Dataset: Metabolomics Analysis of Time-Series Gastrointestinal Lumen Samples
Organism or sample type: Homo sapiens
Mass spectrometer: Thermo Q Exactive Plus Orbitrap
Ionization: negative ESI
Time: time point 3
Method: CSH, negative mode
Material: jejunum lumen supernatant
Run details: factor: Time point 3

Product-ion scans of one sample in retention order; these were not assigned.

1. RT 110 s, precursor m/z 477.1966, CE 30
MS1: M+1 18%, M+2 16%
137.0662 2
154.9456 73
172.9562 100
199.2099 8
205.0467 2
246.2646 2
303.2319 47

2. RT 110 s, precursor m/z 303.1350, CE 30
101.8669 5
183.1935 5
205.1946 22
259.2420 100

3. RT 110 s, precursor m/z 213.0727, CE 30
92.0487 16
93.0523 17
136.0421 18
137.0453 8
141.0001 17
142.0032 22
147.0992 54
148.1115 10
149.1150 100
156.0109 9
157.0143 15

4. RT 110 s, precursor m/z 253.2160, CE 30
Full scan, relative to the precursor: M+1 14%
198.6647 1
253.2160 100

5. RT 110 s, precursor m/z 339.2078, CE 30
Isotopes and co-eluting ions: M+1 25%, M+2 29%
76.0262 69
146.8633 92
256.9022 100
319.8756 67

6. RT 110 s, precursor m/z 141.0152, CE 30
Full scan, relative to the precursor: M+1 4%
115.0106 97
115.8375 100

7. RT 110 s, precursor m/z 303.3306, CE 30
163.0763 5
199.1962 21
205.1945 28
259.2419 100
285.2215 7

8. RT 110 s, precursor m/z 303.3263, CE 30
199.1942 5
199.2107 7
205.1944 30
259.2420 100
285.2202 7

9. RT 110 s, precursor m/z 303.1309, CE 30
121.0636 5
205.1953 14
259.2425 100

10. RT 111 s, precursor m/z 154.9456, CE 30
99.7161 1
125.3181 1
154.9456 100

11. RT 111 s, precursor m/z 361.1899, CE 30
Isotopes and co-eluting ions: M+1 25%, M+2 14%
91.8877 5
199.1660 21
273.1938 5
303.2315 58
361.1909 100

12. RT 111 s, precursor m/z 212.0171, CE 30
92.0489 30
134.0266 5
136.0421 23
140.9998 35
146.0957 44
148.1115 100
156.0108 24

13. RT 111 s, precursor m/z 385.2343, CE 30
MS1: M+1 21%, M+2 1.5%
197.9285 4
205.1943 1
259.2425 8
303.1999 1
303.2315 100
385.2347 17

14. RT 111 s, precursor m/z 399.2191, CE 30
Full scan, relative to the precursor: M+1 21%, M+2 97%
91.2885 4
204.0484 5
218.6444 4
259.2423 5
279.5118 4
303.2318 100

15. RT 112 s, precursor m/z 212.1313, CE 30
92.0489 32
134.0265 6
136.0418 20
140.9997 32
146.0957 49
148.1115 100
156.0107 23

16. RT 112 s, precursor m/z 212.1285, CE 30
92.0489 32
134.0261 5
136.0422 23
140.9998 32
146.0958 50
148.1115 100
156.0109 20

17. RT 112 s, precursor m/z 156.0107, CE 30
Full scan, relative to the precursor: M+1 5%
78.9718 2
79.9794 3
92.0489 47
93.9596 1
156.0108 100

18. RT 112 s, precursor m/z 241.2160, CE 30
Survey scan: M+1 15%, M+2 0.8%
240.8693 1
241.1570 1
241.1693 1
241.2160 100
241.2920 1

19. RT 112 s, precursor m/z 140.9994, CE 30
71.9217 64
98.9545 100
130.1243 69

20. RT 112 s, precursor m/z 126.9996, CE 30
73.2488 96
88.3833 100

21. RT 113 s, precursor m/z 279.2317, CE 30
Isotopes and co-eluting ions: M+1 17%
279.1391 1
279.2316 100
279.3040 1

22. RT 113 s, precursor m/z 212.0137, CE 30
92.0489 29
134.0265 5
136.0422 24
140.9997 30
146.0957 48
148.1115 100
156.0110 20

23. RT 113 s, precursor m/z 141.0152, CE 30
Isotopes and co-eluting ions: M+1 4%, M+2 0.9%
72.0050 54
76.0394 71
98.9788 55
141.0190 100

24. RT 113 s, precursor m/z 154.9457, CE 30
72.0684 1
72.9912 1
133.9435 1
154.9457 100

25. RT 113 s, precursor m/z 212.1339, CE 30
92.0488 33
136.0421 24
140.9997 34
146.0959 45
148.1115 100
156.0109 21

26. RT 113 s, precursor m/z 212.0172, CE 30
92.0488 29
134.0262 5
136.0420 24
140.9998 29
146.0958 48
148.1115 100
156.0111 22

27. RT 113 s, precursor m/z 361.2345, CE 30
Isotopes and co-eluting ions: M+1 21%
279.2316 100
361.2348 14

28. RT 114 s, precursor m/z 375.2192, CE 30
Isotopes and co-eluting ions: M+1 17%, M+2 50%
279.2316 100

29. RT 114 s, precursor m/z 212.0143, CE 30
92.0489 35
134.0266 6
136.0421 21
140.9997 32
146.0959 46
148.1115 100
156.0105 19
212.0112 8

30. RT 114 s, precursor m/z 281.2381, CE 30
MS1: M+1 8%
196.8444 1
281.2382 100

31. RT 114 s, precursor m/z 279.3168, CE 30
261.2226 100

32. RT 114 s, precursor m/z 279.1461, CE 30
261.2216 100

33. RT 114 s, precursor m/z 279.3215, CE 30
279.1364 1
279.2315 100
279.2890 1
279.3055 1

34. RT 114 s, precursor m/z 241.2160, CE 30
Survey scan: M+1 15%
240.8690 1
241.2160 100
241.2744 1

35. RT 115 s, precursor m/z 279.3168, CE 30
279.1593 1
279.2315 100
279.3065 1
279.3221 1

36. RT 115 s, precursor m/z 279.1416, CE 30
279.1379 1
279.2316 100
279.3050 1

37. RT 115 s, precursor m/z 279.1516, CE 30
261.2219 100

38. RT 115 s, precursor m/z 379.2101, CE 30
78.9641 2
96.9745 2
98.9702 64
99.9240 1
116.9267 4
279.2316 100
280.2353 8
281.2377 12

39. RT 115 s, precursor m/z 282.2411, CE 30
282.2409 100
282.3133 1

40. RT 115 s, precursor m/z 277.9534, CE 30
73.2286 68
121.3032 69
203.2136 100
